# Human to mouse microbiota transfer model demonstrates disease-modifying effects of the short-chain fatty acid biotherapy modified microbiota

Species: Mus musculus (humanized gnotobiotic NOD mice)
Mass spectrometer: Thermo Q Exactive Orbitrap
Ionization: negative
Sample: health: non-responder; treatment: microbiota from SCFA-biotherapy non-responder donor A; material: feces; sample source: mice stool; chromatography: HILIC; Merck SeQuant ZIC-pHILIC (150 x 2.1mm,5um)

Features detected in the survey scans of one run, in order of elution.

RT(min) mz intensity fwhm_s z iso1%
10.83 433.0882 6.1e5 18 - -
10.83 220.0826 5.8e5 33 - -
10.83 247.0442 5.5e5 10 - -
10.83 358.1497 5.2e5 22 - -
10.85 188.0351 2.1e6 16 - -
10.85 272.1254 1.9e6 20 - -
10.85 351.0553 1.4e6 15 - -
10.85 187.0610 1.4e6 34 - -
10.85 474.1258 1.1e6 10 - -
10.85 93.0450 1.1e6 25 - -
10.85 264.0737 6.7e5 18 - -
10.85 134.0608 6.6e5 11 - -
10.85 223.0818 6.6e5 17 - -
10.85 212.9834 5.5e5 14 - -
10.85 372.1299 4.8e5 5 - -
10.85 96.9598 4.5e5 12 - -
10.85 429.1982 4.4e5 15 - -
10.85 114.9360 3.7e5 5 - -
10.85 129.0192 3.4e5 25 - -
10.86 329.0476 9.9e5 13 - -
10.86 278.0966 8.9e5 30 - -
10.86 248.0775 8.0e5 26 - -
10.86 153.0289 7.7e5 15 - -
10.86 290.0023 7.7e5 14 - -
10.86 205.9698 6.0e5 5 - -
10.86 118.0295 5.3e5 17 - -
10.86 412.1231 4.8e5 15 - -
10.86 170.0455 4.2e5 11 - -
10.86 305.1077 3.9e5 12 - -
10.88 274.0931 2.5e6 46 - -
10.88 276.0976 7.7e5 7 - -
10.88 227.2013 7.4e5 10 - -
10.88 220.0723 7.3e5 22 - -
10.88 225.0770 5.2e5 18 - -
10.88 191.0107 5.1e5 10 - -
10.89 289.0556 1.5e6 16 - -
10.89 135.0662 1.3e6 25 - -
10.89 292.1400 6.7e5 15 - -
10.89 350.0882 5.1e5 18 - -
10.89 114.0558 4.2e5 6 - -
10.91 206.0137 2.0e6 9 - -
10.91 206.0832 1.6e6 8 - -
10.91 363.1287 8.2e5 22 - -
10.91 128.0715 6.0e5 24 - -
10.91 271.0940 5.4e5 11 - -
10.91 260.1137 4.5e5 19 - -
10.91 238.0826 3.7e5 8 - -
10.91 100.9821 3.5e5 9 - -
10.92 131.0348 1.3e6 28 - -
10.92 397.1608 1.3e6 25 - -
10.92 261.0616 9.5e5 24 - -
10.92 326.1239 4.1e5 22 - -
10.92 115.0036 3.9e5 21 - -
10.92 150.1036 3.9e5 5 - -
10.92 126.0195 3.4e5 12 - -
10.94 299.1368 1.2e6 35 - -
10.94 194.0931 7.7e5 23 - -
10.94 255.1098 6.2e5 16 - -
10.94 399.1760 4.5e5 10 - -
10.94 223.0611 4.1e5 21 - -
10.94 249.0050 3.7e5 13 - -
10.94 291.1087 3.6e5 12 - -
10.94 350.0702 3.2e5 8 - -
10.94 316.1515 2.7e5 28 - -
10.95 146.0457 1.2e6 36 - -
10.95 307.1039 9.3e5 90 - -
10.95 365.0986 7.1e5 11 - -
10.95 255.0873 6.2e5 24 - -
10.95 333.1301 4.4e5 25 - -
10.95 376.1603 4.1e5 6 - -
10.95 213.0880 3.9e5 14 - -
10.95 199.0721 3.4e5 23 - -
10.95 130.0508 2.9e5 18 - -
10.97 175.0246 1.2e6 14 - -
10.97 299.0748 5.8e5 20 - -
10.97 354.0832 2.7e5 17 - -
10.97 402.1394 2.6e5 45 - -
10.97 381.1661 2.4e5 12 - -
10.98 323.0771 1.2e6 20 - -
10.98 120.0503 9.1e5 14 - -
10.98 248.1127 6.9e5 19 - -
10.98 325.1152 6.0e5 25 - -
11.00 241.0827 4.8e5 20 - -
11.00 177.0667 3.9e5 13 - -
11.00 309.1451 3.8e5 15 - -
11.00 373.1726 3.7e5 74 - -
11.00 398.1641 3.0e5 11 - -
11.00 174.0407 2.9e5 23 - -
11.00 216.0510 2.9e5 14 - -
11.00 237.1242 2.8e5 96 - -
11.00 113.0355 2.6e5 7 - -
11.00 298.0920 2.5e5 7 - -
11.00 585.1203 2.4e5 14 - -
11.01 360.1417 6.0e5 15 - -
11.01 327.0704 4.4e5 56 - -
11.01 250.0716 3.2e5 32 - -
11.01 266.0662 2.6e5 38 - -
11.01 127.8972 2.5e5 6 - -
11.03 256.0939 9.7e5 39 - -
11.03 181.0869 5.8e5 13 - -
11.03 232.0544 4.4e5 14 - -
11.03 270.1102 3.2e5 9 - -
11.03 195.0773 3.1e5 15 - -
11.03 275.1131 2.6e5 20 - -
11.04 176.0563 1.1e6 65 - -
11.04 254.1032 8.2e5 21 - -
11.04 285.0611 5.1e5 43 - -
11.04 199.0613 3.2e5 16 - -
11.04 309.0599 3.1e5 18 - -
11.04 252.0991 2.6e5 12 - -
11.04 159.0665 2.5e5 16 - -
11.06 213.0516 3.3e5 15 - -
11.06 251.0229 3.3e5 13 - -
11.06 335.0436 2.8e5 17 - -
11.06 334.1135 2.7e5 8 - -
11.06 352.0491 2.5e5 15 - -
11.07 276.0732 8.4e5 14 - -
11.07 339.1186 5.1e5 12 - -
11.07 229.0808 3.0e5 10 - -
11.07 138.0196 2.5e5 12 - -
11.09 225.0376 6.2e5 18 - -
11.09 593.1493 5.2e5 26 1 47
11.09 181.0599 3.0e5 17 - -
11.09 338.0881 2.5e5 17 - -
11.10 260.0770 1.1e6 39 - -
11.10 252.0876 7.8e5 51 - -
11.10 342.1178 5.4e5 33 - -
11.10 148.0628 4.4e5 16 - -
11.10 137.0243 3.8e5 12 - -
11.10 234.0519 3.3e5 20 - -
11.10 145.0618 2.8e5 23 - -
11.10 190.0510 2.4e5 11 - -
11.12 332.0775 8.7e5 16 1 34
11.12 171.0774 4.1e5 15 - -
11.12 338.1096 3.2e5 24 - -
11.12 140.0494 2.9e5 16 - -
11.12 140.0352 2.8e5 24 - -
11.12 336.1086 2.8e5 17 - -
11.12 395.0971 2.6e5 11 - -
11.13 182.0570 2.2e6 25 - -
11.13 204.0301 1.9e6 14 - -
11.13 304.1036 1.5e6 50 - -
11.13 267.0965 7.9e5 24 - -
11.13 347.1135 3.3e5 30 - -
11.13 354.1182 2.4e5 12 - -
11.15 137.0355 1.0e6 22 - -
11.15 197.0125 8.5e5 15 - -
11.15 325.0975 4.9e5 18 - -
11.15 261.1344 4.2e5 15 - -
11.15 261.0849 3.3e5 14 - -
11.15 259.0719 2.6e5 9 - -
11.15 227.1035 2.5e5 12 - -
11.16 277.1284 5.1e5 25 - -
11.16 279.0972 4.6e5 21 - -
11.16 206.0826 4.4e5 14 - -
11.16 245.1026 3.4e5 35 - -
11.16 323.1232 3.4e5 25 - -
11.16 513.1381 2.9e5 15 - -
11.16 227.0925 2.7e5 18 - -
11.16 272.1133 2.7e5 60 - -
11.16 231.1236 2.4e5 6 - -
11.18 191.0825 1.2e6 18 - -
11.18 197.0929 8.4e5 24 - -
11.18 136.0402 3.5e5 28 - -
11.18 351.1225 3.3e5 14 - -
11.18 330.1316 3.1e5 12 - -
11.18 212.0671 3.1e5 19 - -
11.18 189.0334 2.7e5 13 - -
11.20 116.0716 2.5e6 15 - -
11.20 273.0614 1.3e6 36 - -
11.20 219.0510 8.6e5 33 - -
11.20 218.0664 7.5e5 47 - -
11.20 295.1297 3.6e5 23 - -
11.20 344.0984 2.9e5 15 - -
11.20 415.1717 2.4e5 9 - -
11.21 179.0824 1.1e6 17 - -
11.21 296.0997 6.6e5 31 - -
11.21 231.0758 3.2e5 15 - -
11.21 468.1489 2.9e5 23 - -
11.21 306.0913 2.7e5 39 - -
11.21 218.1031 2.7e5 11 - -
11.21 317.1350 2.4e5 7 - -
11.23 89.0242 1.4e6 24 - -
11.23 167.0018 1.1e6 15 - -
11.23 284.0444 9.3e5 15 - -
11.23 93.0451 8.5e5 11 - -
11.23 427.1391 7.3e5 11 - -
11.23 291.0721 6.3e5 21 - -
11.23 150.0753 4.5e5 17 - -
11.23 261.0981 3.3e5 28 - -
11.23 243.0718 2.4e5 7 - -
11.24 239.1036 1.9e6 18 - -
11.24 446.1776 8.5e5 15 - -
11.24 158.0285 5.9e5 13 - -
11.24 184.0250 4.0e5 26 - -
11.24 280.0938 3.7e5 38 - -
11.24 217.1190 2.9e5 15 - -
11.24 161.0818 2.7e5 29 - -
11.24 327.1559 2.5e5 40 - -
11.24 221.0124 2.5e5 12 - -
